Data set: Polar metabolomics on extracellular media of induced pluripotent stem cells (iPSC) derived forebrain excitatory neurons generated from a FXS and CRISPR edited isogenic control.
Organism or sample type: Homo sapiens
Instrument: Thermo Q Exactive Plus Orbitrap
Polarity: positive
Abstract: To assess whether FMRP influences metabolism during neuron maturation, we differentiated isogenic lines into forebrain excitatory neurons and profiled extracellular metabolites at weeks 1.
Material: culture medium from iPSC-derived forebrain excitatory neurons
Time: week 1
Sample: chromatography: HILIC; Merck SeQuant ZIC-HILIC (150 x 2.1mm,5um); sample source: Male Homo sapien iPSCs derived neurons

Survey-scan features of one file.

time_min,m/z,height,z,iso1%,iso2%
0.07,97.076,1.1e6,-,-,-
0.24,90.092,1.6e6,-,-,-
0.27,98.072,1.6e6,-,-,-
0.29,74.097,3.8e6,-,-,-
0.39,104.107,1.4e6,-,-,-
0.39,112.087,1.2e6,-,-,-
0.41,90.092,1.6e6,-,-,-
0.41,97.076,1.2e6,-,-,-
0.41,110.072,7.6e5,-,-,-
0.68,97.076,1.1e6,-,-,-
0.70,119.090,6.4e5,-,-,-
0.83,119.090,6.1e5,-,-,-
0.85,74.097,4.1e6,-,-,-
0.85,73.077,1.7e6,-,-,-
0.85,112.087,1.1e6,-,-,-
0.97,130.159,1.2e7,1,0,-
0.97,171.113,2.0e6,-,-,-
0.97,131.162,1.0e6,-,-,-
0.97,119.090,6.8e5,-,-,-
1.21,124.087,5.2e5,-,-,-
1.24,98.072,1.5e6,-,-,-
1.24,130.123,6.1e5,1,9,6
1.31,74.097,4.4e6,-,-,-
1.31,112.087,1.1e6,-,-,-
1.38,97.076,1.2e6,-,-,-
1.38,130.123,7.3e5,-,-,-
1.58,74.097,4.5e6,-,-,-
1.58,88.076,2.6e6,-,-,-
1.60,237.196,9.9e5,1,15,-
1.80,130.159,1.5e6,-,-,-
1.80,119.090,6.6e5,-,-,-
1.82,74.097,4.7e6,-,-,-
1.82,171.113,2.0e6,-,-,-
1.82,112.087,1.1e6,-,-,-
1.87,119.090,6.3e5,-,-,-
1.99,393.286,7.9e6,1,22,3
1.99,376.259,5.1e6,1,22,3
1.99,74.097,4.2e6,-,-,-
1.99,449.348,2.4e6,1,25,3
1.99,449.312,1.8e6,1,27,-
1.99,130.159,1.6e6,-,-,-
1.99,421.317,1.3e6,1,25,-
1.99,415.211,5.3e5,1,29,-
1.99,505.411,5.0e5,1,27,-
1.99,448.328,4.7e5,-,-,-
1.99,432.238,4.7e5,-,-,-
2.02,387.180,1.6e6,1,20,-
2.02,404.207,5.6e5,-,-,-
2.06,492.125,3.2e6,1,15,-
2.06,961.261,1.0e6,-,-,-
2.06,470.198,5.9e5,-,-,-
2.09,97.029,1.9e6,1,7,-
2.09,117.535,1.1e6,-,-,-
2.09,71.048,6.2e5,-,-,-
2.11,470.143,4.7e8,1,21,3
2.11,206.104,9.0e7,1,9,-
2.11,136.062,3.3e7,1,6,-
2.11,939.279,2.4e7,1,44,14
2.11,265.047,2.3e7,1,10,1
2.11,98.985,3.7e6,-,-,-
2.11,140.011,1.1e6,-,-,-
2.11,104.364,1.1e6,-,-,-
2.11,119.035,9.7e5,-,-,-
2.11,104.475,4.5e5,-,-,-
2.13,176.995,1.8e6,-,-,-
2.13,207.101,1.6e6,-,-,-
2.13,137.059,6.6e5,-,-,-
2.13,71.049,4.8e5,-,-,-
2.18,279.093,1.0e6,1,18,-
2.20,408.187,6.9e5,-,-,-
2.23,123.081,6.5e5,-,-,-
2.27,290.269,8.8e6,1,18,1
2.32,98.072,8.0e5,-,-,-
2.35,226.180,8.8e5,1,14,-
2.37,309.148,1.2e7,1,12,4
2.37,343.295,1.3e6,1,17,-
2.37,331.129,4.7e5,1,17,-
2.39,88.076,2.3e6,-,-,-
2.39,708.242,2.0e6,1,31,-
2.39,240.123,8.9e5,1,17,-
2.42,611.189,1.1e6,1,22,7
2.42,228.085,7.0e5,1,13,-
2.42,190.051,6.9e5,-,-,-
2.42,206.025,6.5e5,-,-,-
2.42,156.042,5.2e5,-,-,-
2.44,168.069,2.5e6,-,-,-
2.44,266.161,1.6e6,1,12,-
2.44,275.139,1.0e6,1,17,-
2.49,239.139,1.0e6,1,15,-
2.49,488.154,7.2e5,1,20,-
2.49,239.149,6.9e5,-,-,-
2.49,220.097,6.8e5,-,-,-
2.51,282.114,5.8e6,2,26,-
2.51,114.092,4.6e6,-,-,-
2.51,283.111,5.3e5,2,28,-
2.51,563.222,5.2e5,1,24,-
2.54,74.097,4.3e6,-,-,-
2.54,110.072,5.9e5,-,-,-
2.56,73.077,1.2e6,-,-,-
2.56,195.123,6.2e5,1,11,6
